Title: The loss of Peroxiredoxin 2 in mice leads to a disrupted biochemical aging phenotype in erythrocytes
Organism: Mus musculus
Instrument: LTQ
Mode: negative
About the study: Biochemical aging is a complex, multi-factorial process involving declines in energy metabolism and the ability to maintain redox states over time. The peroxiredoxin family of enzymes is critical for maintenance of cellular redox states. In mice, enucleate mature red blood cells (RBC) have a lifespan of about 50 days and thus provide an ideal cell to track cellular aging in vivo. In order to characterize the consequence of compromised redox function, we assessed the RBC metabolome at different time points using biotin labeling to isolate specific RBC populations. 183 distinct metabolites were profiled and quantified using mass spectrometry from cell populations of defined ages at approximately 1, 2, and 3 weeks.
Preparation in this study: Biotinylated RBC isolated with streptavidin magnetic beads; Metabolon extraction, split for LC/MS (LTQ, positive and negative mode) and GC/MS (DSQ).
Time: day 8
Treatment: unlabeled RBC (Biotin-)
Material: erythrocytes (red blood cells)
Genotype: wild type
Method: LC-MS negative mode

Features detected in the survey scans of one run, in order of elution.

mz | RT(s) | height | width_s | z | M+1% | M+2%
400.9 | 256 | 3.0e3 | 15 | - | - | -
416.7 | 256 | 2.9e3 | 6 | - | - | -
273.0 | 256 | 2.9e3 | 6 | - | - | -
353.5 | 256 | 2.6e3 | 6 | - | - | -
332.5 | 256 | 1.7e3 | 14 | - | - | -
384.7 | 256 | 1.7e3 | 3 | - | - | -
345.3 | 256 | 1.7e3 | 5 | - | - | -
435.5 | 256 | 1.4e3 | 5 | - | - | -
439.1 | 256 | 1.4e3 | 4 | - | - | -
629.7 | 256 | 1.4e3 | 3 | - | - | -
254.3 | 256 | 9.1e3 | 5 | - | - | -
250.8 | 256 | 8.2e3 | 19 | - | - | -
342.8 | 256 | 2.1e3 | 4 | - | - | -
410.5 | 256 | 2.0e3 | 7 | - | - | -
477.5 | 256 | 1.9e3 | 2 | - | - | -
348.3 | 256 | 1.7e3 | 6 | - | - | -
686.4 | 256 | 1.7e3 | 4 | - | - | -
660.4 | 256 | 1.6e3 | 2 | - | - | -
436.8 | 256 | 1.6e3 | 9 | - | - | -
366.4 | 256 | 1.6e3 | 17 | - | - | -
424.7 | 257 | 2.3e3 | 2 | - | - | -
352.9 | 257 | 1.8e3 | 5 | - | - | -
439.8 | 257 | 1.7e3 | 5 | - | - | -
449.9 | 257 | 1.7e3 | 5 | - | - | -
685.1 | 257 | 1.6e3 | 6 | - | - | -
397.5 | 257 | 1.4e3 | 5 | - | - | -
339.3 | 257 | 2.6e3 | 9 | - | - | -
455.9 | 257 | 1.8e3 | 7 | - | - | -
371.2 | 257 | 1.7e3 | 11 | - | - | -
685.8 | 257 | 1.5e3 | 5 | - | - | -
468.8 | 257 | 1.4e3 | 10 | - | - | -
454.7 | 257 | 1.4e3 | 3 | - | - | -
372.7 | 257 | 4.4e3 | 19 | - | - | -
329.5 | 257 | 2.9e3 | 6 | - | - | -
636.2 | 257 | 2.4e3 | 3 | - | - | -
394.3 | 257 | 2.2e3 | 1 | - | - | -
412.6 | 257 | 2.0e3 | 13 | - | - | -
343.8 | 257 | 1.7e3 | 3 | - | - | -
310.3 | 257 | 1.7e3 | 22 | - | - | -
363.6 | 258 | 3.6e3 | 4 | - | - | -
